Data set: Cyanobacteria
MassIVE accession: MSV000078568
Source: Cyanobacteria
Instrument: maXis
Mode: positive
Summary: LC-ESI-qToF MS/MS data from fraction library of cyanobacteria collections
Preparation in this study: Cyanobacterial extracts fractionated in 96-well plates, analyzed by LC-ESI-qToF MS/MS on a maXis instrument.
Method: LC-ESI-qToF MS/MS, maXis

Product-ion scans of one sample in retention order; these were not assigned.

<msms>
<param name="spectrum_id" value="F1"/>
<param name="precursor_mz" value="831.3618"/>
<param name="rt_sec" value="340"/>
<masses>147.085 275.084 307.203 309.209 317.182 339.188 345.173 367.226 368.226 385.241 399.224 413.261 425.188 427.245 427.352 428.249 429.255 429.323 442.236 497.317 730.305 734.285</masses>
<heights>4 3 7 4 3 3 4 26 16 3 3 3 4 100 4 24 4 3 3 3 3 4</heights>
</msms>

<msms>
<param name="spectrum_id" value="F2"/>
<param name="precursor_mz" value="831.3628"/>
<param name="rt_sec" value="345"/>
<masses>307.203 367.225 368.228 369.228 427.246 428.249 429.251</masses>
<heights>3 100 23 3 91 29 4</heights>
</msms>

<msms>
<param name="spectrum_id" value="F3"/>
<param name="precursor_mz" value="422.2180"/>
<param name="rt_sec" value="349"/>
<masses>135.080 145.103 147.116 157.100 159.117 161.131 171.118 173.132 183.119 187.146 201.125 211.147 227.180 228.187 229.160 243.172 267.209 285.221 286.224 345.242 346.248 367.229</masses>
<heights>9 8 9 8 7 8 9 10 7 6 7 8 18 6 7 6 32 100 38 19 9 15</heights>
</msms>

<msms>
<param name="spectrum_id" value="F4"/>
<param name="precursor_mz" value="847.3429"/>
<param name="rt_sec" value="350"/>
<masses>124.089 131.084 257.154 271.059 286.117 288.914 324.206 341.066 367.224 368.228 383.209 385.212 414.127 427.243 428.248 443.218 444.226 445.224 491.953 566.434 801.406 845.520</masses>
<heights>8 8 9 8 7 7 14 7 30 16 20 8 8 27 8 100 36 16 7 7 7 12</heights>
</msms>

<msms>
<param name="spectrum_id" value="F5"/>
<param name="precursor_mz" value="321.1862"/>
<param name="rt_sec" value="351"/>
<masses>109.061 160.129 169.100 171.138 173.140 203.102 207.098 208.144 211.149 218.135 221.156 223.171 224.173 240.195 263.167 265.193 269.080 275.087 283.207 301.215 302.225 319.222</masses>
<heights>36 34 54 41 36 35 36 34 34 36 49 86 48 40 40 97 35 36 64 100 87 66</heights>
</msms>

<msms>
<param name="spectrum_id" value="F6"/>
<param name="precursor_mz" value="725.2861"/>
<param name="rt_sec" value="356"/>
<masses>125.096 137.055 168.062 201.131 282.149 288.035 297.158 307.203 309.149 315.087 321.257 343.149 367.226 373.220 387.165 427.242 445.252 493.274 524.838 594.401 653.258 691.402</masses>
<heights>22 23 22 21 21 25 21 24 30 22 25 38 22 22 24 100 28 33 22 25 25 30</heights>
</msms>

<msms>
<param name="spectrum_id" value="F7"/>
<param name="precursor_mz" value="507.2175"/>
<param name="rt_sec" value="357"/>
<masses>95.092 109.103 135.076 145.106 149.098 171.120 217.090 237.121 267.214 307.202 308.211 315.239 325.215 330.369 367.225 368.229 416.357 425.675 427.245 428.252 429.249 436.779</masses>
<heights>5 6 5 6 9 11 6 5 6 33 7 6 6 6 36 10 5 6 100 13 9 7</heights>
</msms>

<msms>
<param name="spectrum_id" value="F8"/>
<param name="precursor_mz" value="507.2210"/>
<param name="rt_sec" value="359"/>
<masses>143.087 171.117 187.144 189.134 226.167 257.230 286.232 307.205 319.116 326.219 367.223 367.281 368.230 369.230 372.148 427.247 428.245 437.249 444.171 446.182 473.767 505.284</masses>
<heights>6 6 6 6 6 6 6 37 9 8 51 8 18 8 6 100 36 7 6 6 6 10</heights>
</msms>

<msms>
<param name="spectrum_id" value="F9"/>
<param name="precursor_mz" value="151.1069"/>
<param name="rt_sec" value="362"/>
<masses>107.090 111.011 117.030 118.070 119.082 120.082 132.002 133.096 134.095 134.118 135.104 136.110 149.029 149.095</masses>
<heights>9 9 16 11 11 7 10 9 25 10 100 22 25 14</heights>
</msms>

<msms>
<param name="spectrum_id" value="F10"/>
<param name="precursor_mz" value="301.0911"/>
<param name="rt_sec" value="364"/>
<masses>95.051 111.084 115.056 129.066 137.130 145.103 149.098 157.101 161.150 169.100 177.087 179.103 179.967 233.156 242.882 245.193 249.127 257.227 258.284 282.194 285.222 299.159</masses>
<heights>44 48 49 40 63 38 50 47 46 53 38 44 42 77 40 54 44 44 37 44 100 65</heights>
</msms>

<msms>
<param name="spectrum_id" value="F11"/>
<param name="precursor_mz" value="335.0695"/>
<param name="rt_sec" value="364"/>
<masses>107.083 116.983 166.987 186.140 205.079 229.039 235.136 277.148 285.151 291.198 292.932 319.289 321.330 322.123 333.126 333.193</masses>
<heights>62 54 66 69 100 56 52 62 49 59 63 77 62 63 70 54</heights>
</msms>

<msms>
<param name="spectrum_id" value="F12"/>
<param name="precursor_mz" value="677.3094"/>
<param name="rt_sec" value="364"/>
<masses>245.116 261.164 267.128 275.129 277.143 293.130 305.172 327.131 343.200 359.185 360.206 373.201 398.666 399.206 443.239 445.293 446.303 527.334 545.349 546.351 561.338 675.403</masses>
<heights>49 36 34 42 67 38 46 34 36 44 52 38 33 42 78 39 55 100 36 78 38 51</heights>
</msms>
